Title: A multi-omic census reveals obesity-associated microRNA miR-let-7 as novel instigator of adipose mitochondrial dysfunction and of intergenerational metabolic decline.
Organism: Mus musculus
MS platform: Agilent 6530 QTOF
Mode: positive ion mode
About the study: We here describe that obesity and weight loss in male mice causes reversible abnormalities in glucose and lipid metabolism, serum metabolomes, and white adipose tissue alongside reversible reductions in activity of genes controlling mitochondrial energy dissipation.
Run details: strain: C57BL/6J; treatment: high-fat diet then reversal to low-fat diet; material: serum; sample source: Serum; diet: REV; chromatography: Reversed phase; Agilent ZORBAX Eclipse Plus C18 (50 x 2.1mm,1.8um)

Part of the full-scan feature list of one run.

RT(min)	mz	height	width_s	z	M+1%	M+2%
7.03	455.300	8.0e2	4	-	-	-
7.03	980.592	7.5e2	4	-	-	-
7.04	862.537	1.0e3	4	1	60	-
7.04	420.546	9.5e2	3	-	-	-
7.05	406.202	1.3e3	6	1	39	-
7.05	862.522	1.1e3	4	1	58	32
7.05	501.163	9.8e2	18	-	-	-
7.05	143.960	1.2e3	3	-	-	-
7.05	861.611	7.6e2	9	-	-	-
7.06	158.962	9.4e2	4	-	-	-
7.06	393.240	9.2e2	4	-	-	-
7.06	546.362	9.0e2	4	-	-	-
7.06	158.153	7.6e2	6	-	-	-
7.07	116.107	8.4e2	19	-	-	-
7.07	100.186	7.9e2	9	-	-	-
7.07	293.173	2.4e3	19	1	33	-
7.07	411.251	7.1e2	8	-	-	-
7.07	195.125	7.0e2	12	-	-	-
7.08	860.612	1.8e3	4	-	-	-
7.08	480.237	1.3e3	31	1	42	-
7.08	147.077	7.3e2	3	-	-	-
7.08	122.093	1.4e3	5	-	-	-
7.08	182.191	1.0e3	13	-	-	-
7.08	901.430	8.4e2	9	-	-	-
7.08	440.353	8.3e2	3	-	-	-
7.08	178.119	7.1e2	3	-	-	-
7.08	459.269	7.0e2	6	-	-	-
7.09	357.262	2.6e3	5	-	-	-
7.09	396.330	9.5e2	5	-	-	-
7.09	118.089	7.1e2	4	-	-	-
7.09	263.076	6.9e2	5	-	-	-
7.09	313.235	3.6e3	4	-	-	-
7.09	352.314	2.7e3	4	1	27	-
7.09	308.279	2.4e3	4	-	-	-
7.09	291.250	1.5e3	5	-	-	-
7.09	434.333	1.4e3	24	-	-	-
7.10	128.151	7.1e2	8	-	-	-
7.10	335.273	1.3e3	5	-	-	-
7.10	392.171	1.2e3	7	-	-	-
7.10	401.286	9.5e2	5	-	-	-
7.10	900.433	6.7e2	3	-	-	-
7.11	226.950	1.2e3	4	-	-	-
7.12	997.698	7.5e2	10	-	-	-
7.12	1013.660	7.1e2	9	-	-	-
7.12	420.539	1.1e3	4	-	-	-
7.13	422.321	1.1e3	5	-	-	-
7.13	274.279	8.3e2	3	-	-	-
7.14	586.311	2.5e3	5	1	34	-
7.14	534.298	1.4e3	6	1	49	-
7.14	654.295	1.1e3	3	-	-	-
7.14	458.283	9.5e2	2	-	-	-
7.14	178.123	9.3e2	19	-	-	-
7.14	145.114	8.6e2	7	-	-	-
7.14	329.192	7.8e2	2	-	-	-
7.14	121.140	1.9e3	45	-	-	-
7.14	722.282	7.5e2	6	-	-	-
7.15	145.081	1.4e3	4	-	-	-
7.15	365.138	2.1e3	4	-	-	-
7.15	195.127	8.1e2	4	-	-	-
7.16	330.264	2.0e3	6	-	-	-
7.16	485.191	1.3e3	26	1	35	-
7.16	163.075	7.7e2	2	-	-	-
7.16	122.095	1.0e3	4	-	-	-
7.16	337.159	7.2e2	6	-	-	-
7.17	100.183	8.1e2	5	-	-	-
7.18	105.110	1.9e3	10	-	-	-
7.18	406.203	1.5e3	32	1	37	-
7.18	258.243	1.0e3	3	-	-	-
7.18	351.195	8.3e2	3	-	-	-
7.18	544.343	9.2e2	5	-	-	-
7.18	458.287	8.6e2	3	-	-	-
7.18	654.303	8.6e2	2	-	-	-
7.18	271.154	7.0e2	8	-	-	-
7.19	522.354	1.6e3	7	1	48	-
7.19	831.420	1.3e3	5	1	75	-
7.19	455.312	9.0e2	4	-	-	-
7.19	257.306	6.9e2	3	-	-	-
7.19	261.133	8.5e2	5	-	-	-
7.19	332.206	8.1e2	12	-	-	-
7.20	899.441	1.0e3	37	1	61	-
7.20	1038.635	7.7e2	3	1	47	-
7.20	337.235	7.5e2	4	-	-	-
7.20	217.106	1.4e3	15	-	-	-
7.21	263.074	7.9e2	5	-	-	-
7.21	576.407	6.8e2	2	-	-	-
7.22	920.566	1.1e3	6	-	-	-
7.22	544.335	6.8e2	6	-	-	-
7.23	528.408	9.2e2	2	-	-	-
7.23	65.020	7.7e2	7	-	-	-
7.23	297.239	7.7e2	3	-	-	-
7.23	281.248	7.0e2	5	-	-	-
7.24	484.384	1.5e3	3	-	-	-
7.24	258.246	1.2e3	5	-	-	-
7.24	488.359	7.2e2	1	-	-	-
7.24	455.299	6.7e2	4	-	-	-
7.24	445.317	1.1e3	2	1	34	-
7.24	332.210	9.2e2	4	-	-	-
7.24	455.312	8.3e2	4	-	-	-
7.24	107.968	6.8e2	6	-	-	-
7.24	489.335	6.8e2	3	-	-	-
7.25	440.358	2.2e3	2	-	-	-
7.25	185.079	1.4e3	2	-	-	-
7.25	308.280	1.4e3	3	-	-	-
7.25	121.171	1.1e3	7	-	-	-
7.25	444.326	9.2e2	2	-	-	-
7.25	766.527	7.1e2	12	-	-	-
7.25	352.315	1.5e3	2	-	-	-
7.25	417.298	1.3e3	26	1	41	-
7.25	743.421	1.0e3	2	-	-	-
7.25	129.019	9.5e2	2	-	-	-
7.26	401.287	2.4e3	3	1	20	-
7.26	396.332	2.4e3	3	1	28	-
7.26	406.273	1.6e3	4	-	-	-
7.26	426.311	7.7e2	6	-	-	-
7.26	340.361	1.5e3	4	-	-	-
7.26	458.275	1.2e3	5	-	-	-
7.27	357.260	1.9e3	4	-	-	-
7.27	335.276	9.0e2	3	-	-	-
7.28	313.236	1.9e3	4	-	-	-
7.28	226.951	1.7e3	9	-	-	-
7.28	135.002	8.6e2	4	-	-	-
7.28	227.126	2.6e3	4	-	-	-
7.28	147.077	1.3e3	12	-	-	-
7.28	186.980	1.2e3	5	-	-	-
7.28	118.086	7.0e2	13	-	-	-
7.29	114.067	2.0e3	47	-	-	-
7.29	124.087	8.6e2	9	-	-	-
7.29	100.183	8.2e2	4	-	-	-
7.29	184.986	3.4e3	3	-	-	-
7.29	100.156	1.6e3	15	-	-	-
7.29	122.092	1.5e3	39	-	-	-
7.29	186.983	1.1e3	4	-	-	-
7.29	243.136	8.9e2	4	-	-	-
7.29	99.968	7.1e2	4	-	-	-
7.30	415.302	1.2e3	5	-	-	-
7.30	143.958	9.7e2	12	-	-	-
7.30	304.303	6.9e2	9	-	-	-
7.30	205.085	3.9e3	2	-	-	-
7.30	410.347	1.3e3	3	-	-	-
7.31	150.027	8.6e2	11	-	-	-
7.31	327.251	8.0e2	5	-	-	-
7.31	766.533	7.1e2	4	-	-	-
7.31	378.251	6.9e2	5	-	-	-
7.32	366.320	1.1e3	6	-	-	-
7.32	90.506	7.6e2	3	-	-	-
7.33	447.344	1.5e3	24	-	-	-
7.33	257.302	9.4e2	20	-	-	-
7.33	136.049	7.0e2	3	-	-	-
7.34	901.417	1.9e3	2	-	-	-
7.34	103.131	1.0e3	31	-	-	-
7.34	337.160	6.9e2	5	-	-	-
7.35	227.126	1.7e3	23	-	-	-
7.35	371.282	1.0e3	4	-	-	-
7.35	273.169	7.0e2	3	-	-	-
7.36	226.951	2.1e3	8	-	-	-
7.36	339.268	1.0e3	6	-	-	-
7.36	430.911	7.9e2	6	-	-	-
7.36	361.227	7.4e2	1	-	-	-
7.37	417.298	1.4e3	17	1	39	-
7.37	917.396	1.3e3	7	1	44	30
7.37	455.305	1.1e3	4	-	-	-
7.37	271.155	8.0e2	12	-	-	-
7.37	332.203	7.7e2	3	-	-	-
7.38	901.421	2.5e3	4	1	68	20
7.38	896.465	1.5e3	6	1	45	-
7.38	341.281	8.4e2	6	-	-	-
7.38	229.271	7.1e2	6	-	-	-
7.39	100.183	7.8e2	8	-	-	-
7.39	182.190	9.7e2	10	-	-	-
7.40	319.224	1.1e3	6	-	-	-
7.40	545.339	9.7e2	5	-	-	-
7.40	389.238	8.2e2	3	-	-	-
7.40	257.306	6.8e2	5	-	-	-
7.41	90.506	9.1e2	3	-	-	-
7.41	407.207	6.9e2	6	-	-	-
7.42	340.357	2.0e3	13	-	-	-
7.42	458.279	1.2e3	9	-	-	-
7.42	384.273	9.7e2	3	-	-	-
7.42	64.082	8.2e2	24	-	-	-
7.42	369.124	2.3e3	2	-	-	-
7.42	422.325	1.5e3	16	-	-	-
7.42	114.070	1.5e3	4	-	-	-
7.42	121.171	1.0e3	7	-	-	-
7.42	389.231	7.6e2	2	-	-	-
7.43	612.327	7.8e2	7	-	-	-
7.43	216.923	6.9e2	7	-	-	-
7.44	544.338	3.2e3	9	-	-	-
7.44	270.240	1.0e3	2	-	-	-
7.44	104.190	7.4e2	7	-	-	-
7.44	337.164	7.3e2	10	-	-	-
7.44	898.607	1.4e3	2	-	-	-
7.44	458.284	1.2e3	4	-	-	-
7.44	332.205	9.2e2	9	-	-	-
7.44	524.360	8.8e2	7	-	-	-
7.44	379.261	7.5e2	4	-	-	-
7.45	158.153	8.9e2	21	-	-	-
7.45	298.346	7.5e2	18	-	-	-
7.45	360.341	7.1e2	6	-	-	-
7.45	103.134	7.0e2	2	-	-	-
7.46	182.188	1.0e3	6	-	-	-
